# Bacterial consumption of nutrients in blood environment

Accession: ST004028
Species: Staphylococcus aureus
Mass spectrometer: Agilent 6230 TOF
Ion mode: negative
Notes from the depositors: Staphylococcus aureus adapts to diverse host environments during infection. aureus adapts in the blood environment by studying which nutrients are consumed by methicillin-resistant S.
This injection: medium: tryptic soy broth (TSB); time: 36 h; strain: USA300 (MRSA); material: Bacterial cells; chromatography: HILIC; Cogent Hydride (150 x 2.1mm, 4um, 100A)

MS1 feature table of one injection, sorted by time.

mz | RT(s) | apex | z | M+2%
985.462 | 803 | 6.9e3 | 2 | -
314.933 | 803 | 6.7e3 | - | -
298.922 | 804 | 7.8e3 | - | -
236.959 | 805 | 1.1e4 | - | -
1051.483 | 806 | 8.2e3 | - | -
272.965 | 807 | 7.5e3 | - | -
232.935 | 808 | 7.6e3 | - | -
414.986 | 808 | 6.7e3 | - | -
215.870 | 809 | 7.5e3 | - | -
1050.983 | 809 | 6.8e3 | - | -
407.167 | 809 | 6.5e3 | - | -
1051.984 | 810 | 7.8e3 | 2 | -
270.954 | 811 | 6.3e3 | - | -
298.916 | 813 | 7.1e3 | - | -
137.005 | 813 | 6.4e3 | - | -
174.974 | 814 | 6.5e3 | - | -
144.922 | 815 | 3.4e4 | - | -
1037.987 | 815 | 7.4e3 | - | -
218.953 | 815 | 6.9e3 | - | -
292.940 | 815 | 6.4e3 | - | -
222.900 | 817 | 7.8e3 | - | -
365.034 | 817 | 6.0e3 | - | -
111.868 | 818 | 9.8e3 | - | -
236.960 | 818 | 9.5e3 | - | -
374.923 | 820 | 2.0e4 | - | -
280.937 | 820 | 1.5e4 | - | -
314.922 | 820 | 6.0e3 | - | -
145.923 | 820 | 6.0e3 | - | -
296.911 | 826 | 1.7e4 | - | -
296.973 | 827 | 7.8e3 | - | -
218.956 | 828 | 8.6e3 | - | -
154.904 | 828 | 7.8e3 | - | -
239.829 | 828 | 6.4e3 | - | -
212.964 | 830 | 8.4e3 | - | -
298.911 | 830 | 8.0e3 | - | -
414.976 | 832 | 7.0e3 | - | -
232.930 | 834 | 6.4e3 | - | -
252.987 | 835 | 7.6e3 | - | -
1037.998 | 835 | 7.5e3 | - | -
288.860 | 835 | 6.4e3 | - | -
218.960 | 836 | 8.2e3 | - | -
358.927 | 837 | 1.7e4 | - | -
111.865 | 838 | 1.0e4 | - | -
210.961 | 840 | 2.3e4 | - | -
132.921 | 840 | 1.4e4 | - | -
288.944 | 840 | 6.4e3 | - | -
153.868 | 841 | 1.1e4 | - | -
267.848 | 841 | 6.7e3 | - | -
296.911 | 842 | 1.5e4 | - | -
253.827 | 843 | 6.9e3 | - | -
357.025 | 844 | 1.0e4 | - | -
265.851 | 844 | 8.4e3 | - | -
154.899 | 844 | 7.8e3 | - | -
163.896 | 846 | 9.8e3 | - | -
315.833 | 847 | 1.5e4 | - | -
230.901 | 849 | 7.8e3 | - | -
98.959 | 849 | 6.8e3 | - | -
422.994 | 849 | 6.3e3 | - | -
90.128 | 850 | 1.3e4 | - | -
176.826 | 850 | 6.8e3 | - | -
137.004 | 852 | 6.4e3 | - | -
212.965 | 854 | 6.6e3 | - | -
90.131 | 855 | 1.2e4 | - | -
252.983 | 855 | 8.9e3 | - | -
298.911 | 855 | 6.8e3 | - | -
90.135 | 856 | 1.3e4 | - | -
1038.000 | 856 | 7.8e3 | - | -
1021.637 | 857 | 9.2e3 | - | -
212.961 | 858 | 6.7e3 | - | -
116.928 | 859 | 1.2e4 | - | -
174.976 | 862 | 9.0e3 | - | -
239.827 | 862 | 6.7e3 | - | -
169.833 | 863 | 1.4e4 | - | -
414.971 | 863 | 7.0e3 | - | -
258.818 | 867 | 8.5e3 | - | -
239.831 | 869 | 7.2e3 | - | -
213.879 | 870 | 6.9e3 | - | -
218.958 | 873 | 8.8e3 | - | -
253.827 | 873 | 7.7e3 | - | -
137.005 | 873 | 6.2e3 | - | -
174.979 | 874 | 1.0e4 | - | -
132.921 | 875 | 1.3e4 | - | -
111.857 | 875 | 9.9e3 | - | -
210.960 | 876 | 2.6e4 | - | -
173.830 | 876 | 6.6e3 | - | -
174.827 | 879 | 2.3e4 | - | -
414.977 | 879 | 7.6e3 | - | -
298.906 | 879 | 7.3e3 | - | -
236.968 | 880 | 9.1e3 | - | -
406.902 | 884 | 6.3e3 | - | -
272.963 | 887 | 6.0e3 | - | -
212.962 | 888 | 7.2e3 | - | -
298.049 | 888 | 6.9e3 | - | -
239.829 | 888 | 6.7e3 | - | -
235.032 | 889 | 7.5e3 | - | -
164.939 | 891 | 1.3e4 | - | -
154.895 | 893 | 7.6e3 | - | -
210.967 | 894 | 2.3e4 | - | -
171.831 | 894 | 1.1e4 | - | -
137.004 | 894 | 6.1e3 | - | -
90.135 | 895 | 1.2e4 | - | -
218.957 | 897 | 9.9e3 | - | -
288.946 | 897 | 9.5e3 | - | -
424.904 | 897 | 6.0e3 | - | -
1021.625 | 898 | 9.1e3 | - | -
296.909 | 899 | 1.4e4 | - | -
111.867 | 899 | 1.0e4 | - | -
176.826 | 901 | 7.0e3 | - | -
156.014 | 901 | 6.8e3 | - | -
164.941 | 909 | 1.2e4 | - | -
1038.001 | 913 | 7.9e3 | - | -
171.065 | 913 | 6.3e3 | - | -
240.855 | 916 | 1.3e4 | - | -
137.005 | 916 | 6.2e3 | - | -
296.908 | 920 | 1.3e4 | - | -
357.018 | 920 | 7.1e3 | - | -
959.983 | 920 | 6.0e3 | - | -
210.930 | 921 | 1.7e4 | - | -
174.980 | 922 | 9.5e3 | - | -
269.130 | 922 | 8.3e3 | - | -
166.832 | 923 | 1.7e4 | - | -
111.864 | 923 | 1.1e4 | - | -
252.980 | 923 | 7.7e3 | - | -
168.835 | 924 | 3.9e4 | - | -
195.810 | 924 | 3.0e4 | - | -
317.830 | 924 | 1.2e4 | - | -
199.804 | 925 | 1.8e4 | - | -
298.904 | 925 | 6.1e3 | - | -
172.830 | 926 | 4.6e4 | - | -
175.980 | 926 | 1.9e4 | - | -
154.894 | 926 | 7.5e3 | - | -
197.807 | 927 | 3.8e4 | - | -
259.815 | 927 | 3.4e4 | - | -
189.857 | 927 | 1.8e4 | - | -
246.926 | 927 | 1.2e4 | - | -
167.835 | 927 | 1.1e4 | - | -
165.836 | 927 | 7.3e3 | - | -
340.927 | 927 | 7.3e3 | - | -
158.845 | 928 | 3.2e4 | - | -
187.860 | 928 | 2.7e4 | - | -
238.858 | 928 | 2.0e4 | - | -
111.860 | 928 | 1.0e4 | - | -
258.819 | 928 | 8.1e3 | - | -
155.866 | 929 | 9.0e3 | - | -
357.025 | 929 | 8.2e3 | - | -
241.825 | 929 | 7.1e3 | - | -
488.985 | 929 | 6.2e3 | - | -
414.972 | 930 | 9.0e3 | - | -
154.899 | 930 | 8.1e3 | - | -
296.904 | 932 | 1.1e4 | - | -
63.985 | 935 | 9.1e3 | - | -
1022.784 | 936 | 6.8e3 | - | -
286.861 | 937 | 1.0e4 | - | -
1021.638 | 937 | 9.3e3 | - | -
129.975 | 938 | 2.9e4 | - | -
228.977 | 938 | 2.1e4 | - | -
164.941 | 938 | 1.8e4 | - | -
136.863 | 938 | 9.9e3 | - | -
170.865 | 938 | 8.2e3 | - | -
374.068 | 938 | 7.2e3 | - | -
222.890 | 938 | 6.5e3 | - | -
57.976 | 939 | 1.9e4 | - | -
204.970 | 939 | 1.4e4 | - | -
153.973 | 939 | 1.0e4 | - | -
296.897 | 939 | 8.9e3 | - | -
218.961 | 940 | 1.5e4 | - | -
154.971 | 940 | 1.2e4 | - | -
103.974 | 940 | 1.1e4 | - | -
357.133 | 940 | 1.0e4 | - | -
1159.096 | 940 | 8.0e3 | - | -
286.026 | 940 | 7.7e3 | - | -
275.037 | 941 | 7.4e3 | - | -
198.961 | 941 | 6.3e3 | - | -
222.885 | 944 | 7.1e3 | - | -
357.029 | 946 | 8.3e3 | - | -
308.935 | 947 | 8.6e3 | - | -
237.957 | 947 | 6.0e3 | - | -
90.132 | 948 | 1.2e4 | - | -
357.023 | 950 | 8.5e3 | - | -
296.910 | 952 | 1.0e4 | - | -
192.938 | 954 | 7.4e3 | - | -
298.899 | 956 | 6.3e3 | - | -
324.939 | 956 | 6.0e3 | - | -
209.971 | 957 | 2.5e4 | - | -
357.027 | 959 | 8.2e3 | - | -
340.925 | 959 | 6.3e3 | - | -
154.894 | 961 | 8.9e3 | - | -
296.910 | 962 | 1.0e4 | - | -
357.020 | 966 | 8.0e3 | - | -
212.847 | 968 | 6.2e3 | - | -
315.833 | 971 | 7.1e3 | - | -
237.955 | 972 | 7.0e3 | - | -
1021.644 | 973 | 8.7e3 | - | -
164.937 | 975 | 1.2e4 | - | -
90.137 | 976 | 1.2e4 | - | -
154.885 | 979 | 8.4e3 | - | -
192.942 | 980 | 6.6e3 | - | -
209.933 | 983 | 1.1e4 | - | -
317.831 | 984 | 6.0e3 | - | -
111.860 | 992 | 1.1e4 | - | -
1021.627 | 993 | 9.3e3 | - | -
63.986 | 994 | 9.7e3 | - | -
90.135 | 997 | 1.3e4 | - | -
298.897 | 999 | 6.4e3 | - | -
209.933 | 1008 | 1.1e4 | - | -
63.986 | 1012 | 9.4e3 | - | -
246.927 | 1014 | 6.9e3 | - | -
90.131 | 1015 | 1.2e4 | - | -
192.940 | 1015 | 6.0e3 | - | -
111.868 | 1016 | 1.0e4 | - | -
154.885 | 1017 | 9.6e3 | - | -
1022.784 | 1020 | 6.9e3 | - | -
209.933 | 1021 | 9.9e3 | - | -
239.831 | 1024 | 7.1e3 | - | -
154.890 | 1027 | 9.2e3 | - | -
346.817 | 1027 | 6.0e3 | - | -
162.908 | 1028 | 3.4e4 | - | -
1021.620 | 1028 | 8.9e3 | - | -
192.939 | 1028 | 6.1e3 | - | -
357.013 | 1029 | 8.7e3 | - | -
154.885 | 1031 | 9.6e3 | - | -
209.970 | 1035 | 2.4e4 | - | -
212.844 | 1036 | 6.7e3 | - | -
1022.793 | 1037 | 6.5e3 | - | -
357.010 | 1038 | 8.0e3 | - | -
192.943 | 1038 | 7.8e3 | - | -
237.953 | 1038 | 7.7e3 | - | -
1038.000 | 1040 | 8.9e3 | - | -
137.007 | 1042 | 6.8e3 | - | -
239.833 | 1044 | 6.5e3 | - | -
154.888 | 1047 | 9.8e3 | - | -
240.954 | 1048 | 7.5e3 | - | -
1022.791 | 1049 | 7.0e3 | - | -
246.926 | 1055 | 6.1e3 | - | -
239.831 | 1056 | 7.1e3 | - | -
241.826 | 1058 | 6.5e3 | - | -
191.854 | 1061 | 7.5e3 | - | -
172.861 | 1062 | 1.3e4 | - | -
1038.008 | 1063 | 7.4e3 | - | -
222.875 | 1065 | 6.6e3 | - | -
189.857 | 1068 | 3.7e4 | - | -
170.865 | 1068 | 2.0e4 | - | -
239.836 | 1068 | 6.0e3 | - | -
192.941 | 1069 | 7.7e3 | - | -
171.065 | 1070 | 7.2e3 | - | -
246.926 | 1071 | 6.5e3 | - | -
357.008 | 1073 | 7.4e3 | - | -
296.901 | 1074 | 9.3e3 | - | -
1037.997 | 1075 | 8.6e3 | - | -
1022.785 | 1076 | 6.7e3 | - | -
162.907 | 1077 | 3.6e4 | - | -
90.132 | 1077 | 1.3e4 | - | -
240.955 | 1077 | 8.7e3 | - | -
111.866 | 1078 | 1.0e4 | - | -
239.834 | 1079 | 6.5e3 | - | -
185.859 | 1086 | 6.0e3 | - | -
1038.005 | 1088 | 7.4e3 | - | -
237.954 | 1089 | 6.8e3 | - | -
154.891 | 1092 | 9.5e3 | - | -
111.862 | 1093 | 1.1e4 | - | -
1021.609 | 1093 | 9.5e3 | - | -
240.854 | 1094 | 2.4e4 | - | -
241.827 | 1098 | 6.9e3 | - | -
239.832 | 1099 | 7.5e3 | - | -
357.009 | 1104 | 8.7e3 | - | -
296.904 | 1104 | 7.7e3 | - | -
238.925 | 1105 | 1.0e4 | - | -
90.133 | 1110 | 1.2e4 | - | -
237.954 | 1115 | 6.5e3 | - | -
192.942 | 1116 | 6.3e3 | - | -
103.972 | 1117 | 6.2e3 | - | -
222.875 | 1121 | 6.6e3 | - | -
237.950 | 1126 | 6.5e3 | - | -
271.956 | 1128 | 6.2e3 | - | -
239.831 | 1131 | 7.6e3 | - | -
192.940 | 1133 | 6.6e3 | - | -
1021.612 | 1134 | 9.7e3 | - | -
111.868 | 1135 | 1.0e4 | - | -
154.887 | 1136 | 1.0e4 | - | -
90.135 | 1139 | 1.3e4 | - | -
296.904 | 1139 | 8.0e3 | - | -
1038.000 | 1140 | 8.5e3 | - | -
192.938 | 1140 | 6.3e3 | - | -
1021.641 | 1141 | 9.6e3 | - | -
357.009 | 1142 | 8.2e3 | - | -
209.933 | 1143 | 1.2e4 | - | -
111.867 | 1144 | 9.9e3 | - | -
209.971 | 1146 | 2.4e4 | - | -
209.933 | 1151 | 1.2e4 | - | -
137.008 | 1151 | 6.6e3 | - | -
1037.997 | 1153 | 8.6e3 | - | -
266.804 | 1153 | 8.3e3 | - | -
296.902 | 1154 | 8.7e3 | - | -
239.834 | 1154 | 6.2e3 | - | -
241.826 | 1156 | 7.0e3 | - | -
154.887 | 1157 | 9.7e3 | - | -
365.032 | 1171 | 6.3e3 | - | -
212.844 | 1172 | 6.8e3 | - | -
240.953 | 1172 | 6.2e3 | - | -
154.889 | 1174 | 8.5e3 | - | -
222.875 | 1175 | 6.1e3 | - | -
239.830 | 1176 | 6.8e3 | - | -
296.905 | 1177 | 8.5e3 | - | -
280.830 | 1181 | 7.3e3 | - | -
209.968 | 1184 | 2.4e4 | - | -
111.866 | 1184 | 9.9e3 | - | -
154.886 | 1184 | 9.3e3 | - | -
1021.622 | 1186 | 9.3e3 | - | -
240.956 | 1187 | 6.9e3 | - | -
296.900 | 1188 | 7.7e3 | - | -
1022.779 | 1188 | 7.2e3 | - | -
586.839 | 1191 | 7.8e3 | - | -
90.135 | 1194 | 1.3e4 | - | -
209.933 | 1194 | 1.2e4 | - | -
354.011 | 1198 | 6.6e3 | - | -
1021.631 | 1200 | 8.9e3 | - | -
296.905 | 1200 | 8.5e3 | - | -
209.967 | 1201 | 2.3e4 | - | -
1038.002 | 1203 | 7.8e3 | - | -
209.972 | 1208 | 2.2e4 | - | -
240.957 | 1209 | 6.5e3 | - | -
209.968 | 1210 | 2.4e4 | - | -
239.831 | 1210 | 7.0e3 | - | -
1037.987 | 1212 | 7.4e3 | - | -
222.877 | 1212 | 6.0e3 | - | -
209.933 | 1213 | 1.4e4 | - | -
212.843 | 1213 | 6.5e3 | - | -
222.874 | 1213 | 6.4e3 | - | -
414.966 | 1217 | 1.1e4 | - | -
1021.614 | 1218 | 9.7e3 | - | -
240.952 | 1218 | 7.2e3 | - | -
270.799 | 1219 | 8.6e3 | - | -
296.910 | 1223 | 7.1e3 | - | -
365.032 | 1228 | 6.8e3 | - | -
296.906 | 1230 | 7.2e3 | - | -
111.865 | 1235 | 1.0e4 | - | -
280.830 | 1235 | 6.7e3 | - | -
212.842 | 1239 | 6.7e3 | - | -
154.887 | 1244 | 9.1e3 | - | -
241.825 | 1245 | 6.3e3 | - | -
1021.630 | 1246 | 9.6e3 | - | -
246.926 | 1249 | 6.4e3 | - | -
137.007 | 1251 | 6.5e3 | - | -
90.134 | 1255 | 1.2e4 | - | -
154.885 | 1259 | 9.3e3 | - | -
90.128 | 1264 | 1.2e4 | - | -
111.858 | 1264 | 1.0e4 | - | -
530.880 | 1264 | 8.1e3 | - | -
154.888 | 1267 | 8.1e3 | - | -
154.885 | 1268 | 9.9e3 | - | -
209.967 | 1269 | 2.3e4 | - | -
236.961 | 1270 | 1.4e4 | - | -
1037.999 | 1271 | 8.1e3 | - | -
222.874 | 1272 | 7.0e3 | - | -
239.831 | 1273 | 7.5e3 | - | -
296.905 | 1275 | 8.7e3 | - | -
209.972 | 1278 | 2.5e4 | - | -
209.933 | 1278 | 1.4e4 | - | -
298.893 | 1278 | 6.0e3 | - | -
111.860 | 1280 | 1.1e4 | - | -
1022.786 | 1283 | 6.7e3 | - | -
240.953 | 1284 | 6.7e3 | - | -
240.956 | 1287 | 6.0e3 | - | -
412.056 | 1290 | 1.1e4 | - | -
1021.629 | 1294 | 9.9e3 | - | -
154.888 | 1294 | 8.0e3 | - | -
241.825 | 1294 | 6.5e3 | - | -
239.828 | 1299 | 7.7e3 | - | -
212.841 | 1299 | 6.7e3 | - | -
222.872 | 1299 | 6.0e3 | - | -
222.875 | 1302 | 6.0e3 | - | -
154.885 | 1304 | 9.2e3 | - | -
296.903 | 1304 | 8.5e3 | - | -
413.049 | 1307 | 9.9e3 | - | -
212.844 | 1312 | 6.2e3 | - | -
411.055 | 1313 | 4.5e4 | - | -
348.927 | 1313 | 7.2e3 | - | -
237.952 | 1314 | 9.9e3 | - | -
212.929 | 1314 | 6.2e3 | - | -
209.971 | 1316 | 2.7e4 | - | -
211.932 | 1316 | 7.5e3 | - | -
364.927 | 1317 | 3.9e4 | 1 | -
313.930 | 1318 | 7.6e3 | - | -
209.933 | 1319 | 1.9e4 | - | -
222.879 | 1319 | 7.9e3 | - | -
219.959 | 1320 | 8.4e3 | - | -
366.918 | 1320 | 8.2e3 | - | -
192.940 | 1321 | 1.0e4 | - | -
90.134 | 1322 | 1.2e4 | - | -
270.804 | 1324 | 6.2e3 | - | -
90.129 | 1325 | 1.2e4 | - | -
286.860 | 1325 | 7.8e3 | - | -
365.033 | 1325 | 7.0e3 | - | -
272.956 | 1326 | 6.8e3 | - | -
286.861 | 1333 | 7.9e3 | - | -
212.851 | 1336 | 6.0e3 | - | -
280.836 | 1337 | 7.0e3 | - | -
174.957 | 1341 | 1.4e4 | - | -
1021.640 | 1341 | 9.6e3 | - | -
212.952 | 1343 | 7.3e3 | - | -
